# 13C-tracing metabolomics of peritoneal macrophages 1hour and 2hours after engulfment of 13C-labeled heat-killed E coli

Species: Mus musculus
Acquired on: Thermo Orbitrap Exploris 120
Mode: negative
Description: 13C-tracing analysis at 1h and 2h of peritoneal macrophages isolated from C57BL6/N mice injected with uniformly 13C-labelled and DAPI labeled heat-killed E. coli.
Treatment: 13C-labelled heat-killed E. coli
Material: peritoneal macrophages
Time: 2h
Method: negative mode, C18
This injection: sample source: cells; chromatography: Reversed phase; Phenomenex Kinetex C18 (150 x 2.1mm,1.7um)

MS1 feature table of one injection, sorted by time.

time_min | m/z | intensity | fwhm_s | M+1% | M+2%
2.64 | 660.381 | 1.4e5 | 8 | - | -
2.64 | 136.863 | 1.0e5 | 2 | - | -
2.64 | 591.334 | 1.7e5 | 9 | - | -
2.64 | 365.235 | 1.3e5 | 4 | - | -
2.64 | 323.190 | 1.9e5 | 2 | - | -
2.64 | 703.598 | 1.2e5 | 2 | - | -
2.64 | 864.532 | 1.1e5 | 4 | - | -
2.65 | 367.246 | 4.4e5 | 20 | - | -
2.65 | 377.086 | 1.9e5 | 24 | - | -
2.65 | 101.024 | 1.8e5 | 7 | - | -
2.65 | 635.474 | 1.7e5 | 2 | - | -
2.65 | 686.973 | 1.7e5 | 6 | - | -
2.65 | 114.949 | 1.5e5 | 9 | - | -
2.65 | 798.537 | 1.4e5 | 3 | - | -
2.65 | 309.174 | 1.2e5 | 2 | - | -
2.65 | 758.526 | 1.1e5 | 2 | - | -
2.65 | 289.070 | 9.9e4 | 2 | - | -
2.65 | 545.238 | 2.1e5 | 4 | - | -
2.65 | 125.900 | 1.8e5 | 4 | - | -
2.65 | 481.302 | 1.2e5 | 2 | - | -
2.65 | 275.072 | 1.1e5 | 2 | - | -
2.66 | 777.625 | 3.2e5 | 2 | 59 | -
2.66 | 711.506 | 2.3e5 | 2 | - | -
2.66 | 596.348 | 1.8e5 | 10 | - | -
2.66 | 768.553 | 1.8e5 | 3 | - | -
2.66 | 169.834 | 1.5e5 | 3 | - | -
2.66 | 769.536 | 1.2e5 | 2 | - | -
2.66 | 389.293 | 6.0e5 | 16 | - | -
2.66 | 556.317 | 3.0e5 | 5 | - | -
2.66 | 696.957 | 1.9e5 | 3 | - | -
2.66 | 840.567 | 1.6e5 | 5 | - | -
2.66 | 128.035 | 1.4e5 | 21 | - | -
2.66 | 704.568 | 1.3e5 | 6 | - | -
2.66 | 202.970 | 1.3e5 | 8 | - | -
2.66 | 83.025 | 1.2e5 | 4 | - | -
2.66 | 623.215 | 1.2e5 | 11 | - | -
2.66 | 521.397 | 1.2e5 | 4 | - | -
2.66 | 313.165 | 1.1e5 | 3 | - | -
2.66 | 670.300 | 1.1e5 | 6 | - | -
2.66 | 448.239 | 1.1e5 | 3 | - | -
2.66 | 492.193 | 9.9e4 | 2 | - | -
2.67 | 389.296 | 4.7e5 | 4 | - | -
2.67 | 339.231 | 2.6e5 | 6 | - | -
2.67 | 399.221 | 2.1e5 | 2 | - | -
2.67 | 65.015 | 1.9e5 | 11 | - | -
2.67 | 178.067 | 1.6e5 | 6 | - | -
2.67 | 700.484 | 1.5e5 | 4 | - | -
2.67 | 443.268 | 1.3e5 | 3 | - | -
2.67 | 738.540 | 5.9e5 | 26 | - | -
2.67 | 739.534 | 4.2e5 | 16 | - | -
2.67 | 97.328 | 2.8e5 | 3 | - | -
2.67 | 790.551 | 2.3e5 | 2 | - | -
2.67 | 792.555 | 2.2e5 | 15 | - | -
2.67 | 824.553 | 2.2e5 | 2 | - | -
2.67 | 818.548 | 2.1e5 | 2 | - | -
2.67 | 408.269 | 1.7e5 | 8 | - | -
2.67 | 823.644 | 1.7e5 | 3 | - | -
2.67 | 647.466 | 1.6e5 | 4 | - | -
2.67 | 285.083 | 1.6e5 | 20 | - | -
2.67 | 80.975 | 1.5e5 | 5 | - | -
2.67 | 603.352 | 1.4e5 | 8 | - | -
2.67 | 187.098 | 1.4e5 | 4 | - | -
2.67 | 315.254 | 1.1e5 | 4 | - | -
2.67 | 353.032 | 1.1e5 | 3 | - | -
2.67 | 460.258 | 1.0e5 | 2 | - | -
2.67 | 307.195 | 9.1e4 | 2 | - | -
2.68 | 457.258 | 6.0e5 | 40 | - | -
2.68 | 661.376 | 1.3e5 | 11 | - | -
2.68 | 413.231 | 1.2e5 | 2 | - | -
2.68 | 422.150 | 1.1e5 | 3 | - | -
2.68 | 566.247 | 9.4e4 | 3 | - | -
2.68 | 91.317 | 3.0e5 | 2 | - | -
2.68 | 160.038 | 2.0e5 | 19 | - | -
2.68 | 696.455 | 1.8e5 | 9 | - | -
2.68 | 602.358 | 1.7e5 | 7 | - | -
2.68 | 849.566 | 1.3e5 | 1 | - | -
2.68 | 471.264 | 1.3e5 | 2 | - | -
2.68 | 439.301 | 1.1e5 | 2 | - | -
2.69 | 503.209 | 5.1e5 | 20 | - | -
2.69 | 445.247 | 3.5e5 | 2 | - | -
2.69 | 673.482 | 1.9e5 | 11 | - | -
2.69 | 369.241 | 1.8e5 | 6 | - | -
2.69 | 681.545 | 1.6e5 | 2 | - | -
2.69 | 338.237 | 1.5e5 | 5 | - | -
2.69 | 156.866 | 1.2e5 | 4 | - | -
2.69 | 409.262 | 1.2e5 | 3 | - | -
2.69 | 518.281 | 1.2e5 | 10 | - | -
2.69 | 389.274 | 1.1e5 | 2 | - | -
2.69 | 820.499 | 1.0e5 | 2 | - | -
2.69 | 583.513 | 6.0e5 | 3 | 42 | -
2.69 | 659.544 | 3.2e5 | 2 | - | -
2.69 | 509.387 | 2.7e5 | 2 | - | -
2.69 | 392.318 | 2.6e5 | 5 | - | -
2.69 | 299.259 | 2.3e5 | 3 | - | -
2.69 | 597.368 | 1.6e5 | 7 | - | -
2.69 | 127.341 | 1.4e5 | 5 | - | -
2.69 | 112.999 | 1.2e5 | 11 | - | -
2.69 | 343.177 | 1.2e5 | 2 | - | -
2.69 | 305.216 | 1.1e5 | 2 | - | -
2.69 | 814.560 | 1.6e5 | 5 | - | -
2.69 | 539.391 | 1.0e5 | 4 | - | -
2.70 | 72.993 | 1.6e5 | 18 | - | -
2.70 | 711.981 | 1.2e5 | 3 | - | -
2.70 | 501.248 | 1.1e5 | 2 | - | -
2.70 | 727.610 | 9.7e4 | 2 | - | -
2.70 | 147.959 | 1.7e5 | 6 | - | -
2.70 | 161.914 | 1.6e5 | 11 | - | -
2.70 | 713.492 | 1.2e5 | 4 | - | -
2.70 | 780.570 | 1.2e5 | 4 | - | -
2.70 | 727.548 | 9.5e4 | 2 | - | -
2.70 | 121.016 | 8.6e4 | 3 | - | -
2.71 | 248.582 | 2.0e5 | 6 | - | -
2.71 | 160.911 | 1.1e5 | 10 | - | -
2.71 | 465.322 | 2.5e5 | 1 | - | -
2.71 | 396.296 | 1.5e5 | 2 | - | -
2.71 | 180.034 | 9.5e4 | 2 | - | -
2.71 | 538.397 | 8.2e4 | 5 | - | -
2.72 | 365.277 | 6.5e5 | 23 | - | -
2.72 | 351.231 | 1.5e5 | 7 | - | -
2.72 | 160.937 | 1.4e5 | 7 | - | -
2.72 | 339.327 | 1.0e5 | 4 | - | -
2.72 | 65.482 | 8.4e4 | 5 | - | -
2.72 | 716.524 | 1.4e5 | 18 | - | -
2.72 | 469.293 | 1.3e5 | 5 | - | -
2.72 | 91.816 | 1.1e5 | 4 | - | -
2.72 | 202.082 | 1.1e5 | 6 | - | -
2.73 | 365.245 | 2.5e5 | 2 | - | -
2.73 | 793.558 | 1.6e5 | 3 | - | -
2.73 | 776.560 | 1.6e5 | 3 | - | -
2.73 | 580.235 | 1.3e5 | 2 | - | -
2.73 | 612.386 | 1.3e5 | 3 | - | -
2.73 | 136.863 | 9.8e4 | 1 | - | -
2.73 | 822.650 | 8.6e4 | 3 | - | -
2.73 | 797.533 | 2.7e5 | 2 | 55 | -
2.73 | 687.478 | 2.0e5 | 1 | - | -
2.73 | 389.288 | 1.7e5 | 3 | - | -
2.73 | 447.244 | 1.7e5 | 11 | - | -
2.73 | 819.496 | 1.6e5 | 10 | - | -
2.73 | 161.022 | 1.6e5 | 15 | - | -
2.73 | 341.044 | 1.0e5 | 4 | - | -
2.73 | 127.001 | 8.3e4 | 2 | - | -
2.73 | 125.900 | 1.7e5 | 5 | - | -
2.73 | 256.236 | 1.4e5 | 2 | - | -
2.73 | 278.055 | 1.4e5 | 7 | - | -
2.74 | 411.288 | 1.5e5 | 13 | - | -
2.74 | 482.316 | 1.2e5 | 4 | - | -
2.74 | 91.567 | 8.5e4 | 5 | - | -
2.74 | 766.613 | 4.0e5 | 2 | - | -
2.74 | 365.288 | 1.8e5 | 1 | - | -
2.74 | 134.891 | 1.6e5 | 2 | - | -
2.74 | 772.633 | 1.5e5 | 2 | - | -
2.74 | 504.211 | 1.3e5 | 11 | - | -
2.74 | 366.221 | 7.8e4 | 2 | - | -
2.75 | 315.210 | 2.9e5 | 2 | - | -
2.75 | 83.025 | 2.0e5 | 5 | - | -
2.75 | 185.075 | 1.7e5 | 9 | - | -
2.75 | 763.603 | 1.5e5 | 3 | - | -
2.75 | 140.986 | 1.2e5 | 8 | - | -
2.75 | 816.575 | 1.2e5 | 10 | - | -
2.75 | 769.623 | 6.0e5 | 3 | 31 | -
2.75 | 767.617 | 4.4e5 | 3 | 69 | -
2.75 | 764.606 | 2.8e5 | 2 | - | -
2.75 | 375.221 | 2.0e5 | 2 | - | -
2.75 | 753.626 | 2.0e5 | 2 | - | -
2.75 | 519.258 | 1.8e5 | 9 | - | -
2.75 | 471.274 | 1.5e5 | 17 | - | -
2.75 | 448.187 | 1.2e5 | 5 | - | -
2.75 | 413.231 | 7.9e4 | 3 | - | -
2.76 | 825.565 | 3.6e5 | 2 | 66 | -
2.76 | 765.610 | 2.9e5 | 2 | - | -
2.76 | 91.317 | 2.9e5 | 4 | - | -
2.76 | 846.561 | 2.5e5 | 14 | - | -
2.76 | 685.964 | 1.2e5 | 6 | - | -
2.76 | 649.519 | 1.0e5 | 4 | - | -
2.76 | 313.165 | 8.2e4 | 2 | - | -
2.76 | 329.249 | 5.1e5 | 2 | - | -
2.76 | 711.981 | 1.9e5 | 7 | - | -
2.76 | 824.577 | 1.7e5 | 18 | - | -
2.76 | 687.980 | 1.2e5 | 4 | - | -
2.77 | 571.513 | 3.6e5 | 2 | 33 | -
2.77 | 712.988 | 2.5e5 | 2 | - | -
2.77 | 365.226 | 2.2e5 | 2 | - | -
2.77 | 868.607 | 2.2e5 | 10 | - | -
2.77 | 649.303 | 1.9e5 | 4 | - | -
2.77 | 523.341 | 1.3e5 | 9 | - | -
2.77 | 521.387 | 1.3e5 | 4 | - | -
2.77 | 91.816 | 1.3e5 | 2 | - | -
2.77 | 647.466 | 1.1e5 | 6 | - | -
2.77 | 682.591 | 1.1e5 | 6 | - | -
2.77 | 774.567 | 1.0e5 | 3 | - | -
2.77 | 573.323 | 9.6e4 | 2 | - | -
2.77 | 80.917 | 6.4e5 | 118 | - | -
2.77 | 776.576 | 3.3e5 | 1 | - | -
2.77 | 365.284 | 3.0e5 | 6 | - | -
2.77 | 509.386 | 2.8e5 | 2 | - | -
2.77 | 149.995 | 1.5e5 | 5 | - | -
2.77 | 725.494 | 1.4e5 | 4 | - | -
2.77 | 784.512 | 1.3e5 | 6 | - | -
2.77 | 696.958 | 1.3e5 | 5 | - | -
2.77 | 713.426 | 1.2e5 | 2 | - | -
